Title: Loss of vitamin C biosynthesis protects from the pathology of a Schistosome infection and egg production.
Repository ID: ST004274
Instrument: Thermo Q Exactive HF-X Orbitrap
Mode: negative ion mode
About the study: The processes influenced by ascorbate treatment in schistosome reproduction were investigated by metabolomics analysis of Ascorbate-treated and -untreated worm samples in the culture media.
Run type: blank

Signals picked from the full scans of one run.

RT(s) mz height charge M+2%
71 329.152 1.4e6 - -
72 165.041 4.1e7 1 7
72 185.155 9.1e6 1 -
72 166.040 4.1e6 - -
73 225.062 8.7e6 - -
74 271.228 4.5e6 1 -
74 229.144 1.7e6 - -
74 227.165 1.6e6 - -
76 171.139 3.9e7 1 -
76 253.145 1.4e7 1 -
76 209.155 1.2e7 1 -
76 173.118 9.5e6 1 -
76 155.002 6.2e6 - -
76 135.971 5.3e6 - -
76 261.125 5.1e6 1 -
76 213.150 4.4e6 - -
76 169.123 3.9e6 - -
76 76.970 3.8e6 - -
76 351.221 3.2e6 - -
76 249.032 3.1e6 - -
76 379.252 2.9e6 - -
76 183.139 2.7e6 - -
76 269.104 2.3e6 - -
76 209.095 2.3e6 - -
76 215.129 2.3e6 - -
76 219.103 1.9e6 - -
76 226.181 1.8e6 - -
76 225.150 1.4e6 - -
77 248.080 1.4e8 2 -
77 157.123 1.3e8 1 -
77 192.049 1.0e8 1 4
77 333.092 5.9e7 1 4
77 255.088 2.5e7 2 -
77 289.102 2.4e7 1 -
77 249.078 1.2e7 - -
77 155.108 1.2e7 - -
77 262.096 1.1e7 - -
77 497.167 8.1e6 1 -
77 221.082 7.9e6 - -
77 498.290 4.7e6 - -
77 169.087 3.8e6 - -
77 117.034 2.5e6 - -
77 199.134 2.5e6 - -
77 519.149 2.5e6 - -
77 187.007 2.2e6 - -
77 227.129 2.2e6 - -
77 201.113 1.8e6 - -
77 177.092 1.8e6 - -
77 215.165 1.5e6 - -
78 143.108 3.2e7 1 -
78 241.072 2.3e7 2 -
78 135.045 1.4e7 1 -
78 225.008 4.4e6 - -
78 247.072 2.5e6 - -
78 129.056 2.3e6 - -
78 208.098 2.2e6 - -
78 185.118 2.2e6 - -
78 141.092 1.9e6 - -
78 159.103 1.8e6 - -
78 307.112 1.8e6 - -
78 234.064 1.7e6 - -
78 163.076 1.6e6 - -
78 185.082 1.5e6 - -
79 242.176 2.0e7 - -
79 115.076 1.5e7 1 -
79 129.092 8.9e6 1 -
79 171.103 8.7e6 1 -
79 101.061 6.4e6 - -
79 582.378 4.2e6 1 -
79 227.104 2.9e6 - -
79 157.087 2.8e6 - -
79 435.252 2.2e6 1 -
79 186.114 2.2e6 - -
79 580.362 2.0e6 - -
79 480.310 1.7e6 1 -
79 508.341 1.7e6 - -
79 228.161 1.4e6 - -
82 119.035 9.6e6 - -
85 141.017 5.4e6 - -
85 156.991 1.4e6 - -
86 101.024 1.4e6 - -
87 101.061 5.5e6 - -
88 89.024 1.5e6 - -
92 156.991 2.1e6 - -
93 119.035 9.3e6 1 1
101 119.035 7.9e6 - -
103 119.035 7.1e6 - -
104 114.936 3.5e6 - -
107 168.989 2.6e6 1 -
108 94.981 3.2e6 - -
109 167.837 1.8e6 - -
109 169.834 1.8e6 - -
111 94.981 9.2e6 - -
112 128.035 6.7e6 1 -
113 94.981 1.7e7 - -
113 135.945 5.7e6 - -
113 116.934 4.1e6 - -
115 108.996 6.5e6 1 4
115 76.970 3.5e6 - -
116 94.981 1.9e7 - -
116 166.054 7.8e6 1 3
117 255.233 2.4e7 1 -
117 108.996 6.9e6 1 4
117 172.958 4.4e6 - -
117 76.970 3.3e6 - -
118 94.981 2.2e7 - -
118 101.061 3.2e6 - -
119 94.981 1.4e7 - -
122 94.981 2.5e7 - -
122 156.991 2.4e6 - -
123 116.934 8.9e6 - -
125 114.936 2.4e7 - -
125 270.102 2.9e6 - -
125 137.940 2.8e6 1 -
126 94.981 2.4e7 - -
126 155.002 1.4e7 - -
126 135.945 8.6e6 - -
126 171.012 5.3e6 - -
126 108.996 3.6e6 - -
127 141.017 1.4e7 1 -
128 123.902 5.4e6 - -
128 135.971 2.8e6 - -
131 114.936 4.7e7 - -
131 116.934 1.5e7 - -
132 206.960 2.4e6 - -
134 173.950 4.5e6 - -
135 114.936 5.2e7 - -
138 158.871 3.3e6 - -
138 160.868 1.4e6 - -
139 94.981 2.1e7 - -
139 298.943 2.6e6 1 5
139 149.905 2.3e6 - -
140 116.934 3.2e7 - -
140 94.981 2.5e7 - -
140 141.017 1.3e7 - -
140 311.169 7.5e6 - -
140 135.945 7.4e6 - -
140 171.012 5.5e6 - -
140 339.200 4.7e6 - -
140 137.940 3.1e6 - -
140 175.948 2.9e6 - -
141 114.936 7.1e7 - -
142 123.902 6.4e6 - -
146 116.935 3.4e7 - -
148 116.929 1.4e6 - -
155 141.017 1.1e7 - -
155 156.991 3.3e6 - -
156 114.936 1.2e8 - -
156 205.867 2.8e6 1 31
156 121.032 2.4e6 - -
158 114.936 1.2e8 - -
158 116.934 5.7e7 1 -
159 135.971 2.3e7 - -
159 173.950 1.1e7 - -
159 175.948 4.8e6 - -
159 203.869 4.6e6 - -
160 325.184 8.5e6 1 25
160 155.002 6.2e6 - -
160 297.153 2.5e6 1 -
160 103.957 2.5e6 - -
160 312.172 1.4e6 - -
162 116.934 5.5e7 1 -
162 123.902 1.2e7 - -
162 147.947 9.2e6 1 45
162 206.960 7.8e6 - -
162 149.905 3.2e6 - -
162 208.958 3.1e6 - -
162 130.931 3.1e6 - -
162 298.943 2.6e6 - -
162 115.940 2.4e6 1 39
162 213.964 2.4e6 - -
162 281.249 2.2e6 - -
162 238.109 1.8e6 - -
162 196.011 1.8e6 - -
162 129.092 1.6e6 - -
163 135.971 1.2e8 1 4
163 192.049 2.6e7 1 3
163 207.012 2.1e7 1 4
163 333.092 1.5e7 1 5
163 180.034 1.3e7 1 4
163 115.076 1.2e7 1 -
163 165.019 1.0e7 1 -
163 139.007 8.0e6 - -
163 289.102 4.8e6 1 -
163 125.900 4.6e6 - -
163 185.028 4.5e6 - -
163 199.007 3.8e6 - -
163 125.899 3.0e6 - -
163 282.208 2.3e6 1 -
163 221.082 1.6e6 - -
163 127.897 1.6e6 - -
163 212.835 1.6e6 - -
164 171.012 2.4e8 1 4
164 248.080 3.7e7 2 -
164 242.176 1.5e7 1 -
164 137.024 8.1e6 1 -
164 129.056 5.0e6 - -
164 582.378 4.2e6 1 7
164 554.346 3.8e6 1 -
164 241.072 3.6e6 2 -
